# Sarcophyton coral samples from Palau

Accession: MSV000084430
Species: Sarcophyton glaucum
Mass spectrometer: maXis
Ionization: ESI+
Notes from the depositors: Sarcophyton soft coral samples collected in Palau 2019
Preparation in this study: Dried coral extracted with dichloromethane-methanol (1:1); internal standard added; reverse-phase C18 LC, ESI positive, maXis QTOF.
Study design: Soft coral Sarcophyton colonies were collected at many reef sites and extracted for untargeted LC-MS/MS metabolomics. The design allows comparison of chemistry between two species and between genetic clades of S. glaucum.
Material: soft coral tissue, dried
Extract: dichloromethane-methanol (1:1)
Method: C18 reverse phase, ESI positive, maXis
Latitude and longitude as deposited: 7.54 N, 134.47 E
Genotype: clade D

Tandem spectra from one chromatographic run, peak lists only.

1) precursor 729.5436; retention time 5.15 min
strong (>30%): 115.0575 397.3349 415.3463
medium (5-30%): 133.0708 379.3237 380.3224 398.3327 416.3493
weak (<5%): 116.0413 116.0606 141.0398 339.1815 361.3132 369.1942

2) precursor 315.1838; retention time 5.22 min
strong (>30%): 105.0395 107.0549 119.0573 131.0584 133.0741 135.0535 143.0594 145.0758 147.0914 149.0708 157.0772 161.0726 163.0518 171.0945

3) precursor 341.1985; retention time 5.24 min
strong (>30%): 339.1832 341.1984
medium (5-30%): 119.0574
weak (<5%): 81.0365 93.0376 105.0402 107.0540 121.0734 143.0590 145.0744 149.0713 157.0772 159.0914 171.0949

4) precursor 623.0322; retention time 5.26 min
strong (>30%): 477.9856 540.0033 623.0323
medium (5-30%): 289.9288 331.9434 351.9519 393.9634 413.9705 415.9656 455.9824 475.9899 541.0081 558.0165
weak (<5%): 478.9819

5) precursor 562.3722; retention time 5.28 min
strong (>30%): 104.0765 562.3723
medium (5-30%): 132.0751 178.0859
weak (<5%): 86.0631 105.0796 133.0783 252.1296

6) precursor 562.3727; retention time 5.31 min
strong (>30%): 104.0763 562.3716
medium (5-30%): 132.0747 178.0850 399.1759
weak (<5%): 81.0357 86.0636 105.0798 133.0759 149.0708 339.1527 357.1641 459.2004 477.2082

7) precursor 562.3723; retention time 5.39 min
strong (>30%): 104.0765 562.3720
medium (5-30%): 132.0749
weak (<5%): 86.0635 105.0799 133.0775

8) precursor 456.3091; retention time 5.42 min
strong (>30%): 168.0461 332.2842
medium (5-30%): 81.0358 95.0537 109.0713 123.0888 196.1494 208.1505 250.2007 264.2175 276.2180 333.2878
weak (<5%): 137.1062 150.0337

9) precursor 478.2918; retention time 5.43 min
strong (>30%): 354.2674 478.2915
medium (5-30%): 136.0471 146.9832 218.1332 219.1388 355.2711 403.2442 404.2495 405.2488
weak (<5%): 150.0639 272.1839 286.2017 434.2355

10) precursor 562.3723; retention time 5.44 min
strong (>30%): 104.0764 562.3730
medium (5-30%): 132.0749 366.1673 404.7247 434.2393
weak (<5%): 133.0772 248.1183 338.1763 339.1807 342.7052 343.7168 367.1682 405.7270

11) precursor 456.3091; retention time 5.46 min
strong (>30%): 168.0461 332.2843
medium (5-30%): 81.0363 95.0534 121.0733 123.0894 196.1499 208.1513 209.1523 250.2012 264.2183 276.2194 333.2875 454.2891

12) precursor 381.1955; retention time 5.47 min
strong (>30%): 381.1951
medium (5-30%): 321.1717 339.1829
weak (<5%): 93.0393 105.0378 107.0545 133.0741 147.0910 157.0780 173.1098 322.1745 323.1847 340.1869 357.1940
